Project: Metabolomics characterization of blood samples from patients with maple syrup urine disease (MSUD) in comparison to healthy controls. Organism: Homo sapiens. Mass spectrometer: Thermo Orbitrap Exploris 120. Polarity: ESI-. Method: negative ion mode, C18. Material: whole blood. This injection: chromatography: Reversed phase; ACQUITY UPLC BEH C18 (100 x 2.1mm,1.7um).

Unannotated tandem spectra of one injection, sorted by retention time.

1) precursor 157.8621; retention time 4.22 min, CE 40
strong (>30%): 61.987 102.988 130.983
medium (5-30%): 70.998 86.993 114.988 125.872 131.984 157.863
weak (<5%): 100.933 115.920 122.893 127.869

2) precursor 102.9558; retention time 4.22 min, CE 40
strong (>30%): 74.993 77.173 92.959

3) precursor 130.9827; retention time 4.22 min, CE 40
strong (>30%): 102.987 115.920
medium (5-30%): 80.336 96.419

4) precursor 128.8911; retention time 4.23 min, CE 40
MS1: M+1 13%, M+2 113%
strong (>30%): 128.891
medium (5-30%): 102.987
weak (<5%): 61.987 115.112

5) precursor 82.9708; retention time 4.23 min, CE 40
strong (>30%): 53.647

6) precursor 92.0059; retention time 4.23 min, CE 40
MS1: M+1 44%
strong (>30%): 64.786 65.947 76.978

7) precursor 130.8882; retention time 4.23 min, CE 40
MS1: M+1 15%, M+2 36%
strong (>30%): 130.888
medium (5-30%): 102.988
weak (<5%): 115.918

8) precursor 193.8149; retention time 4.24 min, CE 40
strong (>30%): 160.841
medium (5-30%): 158.846
weak (<5%): 61.987 193.815

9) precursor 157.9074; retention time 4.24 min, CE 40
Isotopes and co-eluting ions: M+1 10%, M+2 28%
strong (>30%): 61.987 102.988 130.983
medium (5-30%): 70.998 86.993 114.988 125.872 131.984 157.907
weak (<5%): 100.933 115.920 122.893 127.869

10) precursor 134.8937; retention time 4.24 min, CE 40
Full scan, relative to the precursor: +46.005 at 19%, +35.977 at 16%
strong (>30%): 134.893
medium (5-30%): 92.025
weak (<5%): 62.907 99.924

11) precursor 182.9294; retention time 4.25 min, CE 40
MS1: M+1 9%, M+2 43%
strong (>30%): 61.987 182.929
weak (<5%): 146.970

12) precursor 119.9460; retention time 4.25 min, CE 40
strong (>30%): 61.987 92.959
medium (5-30%): 76.964 80.097
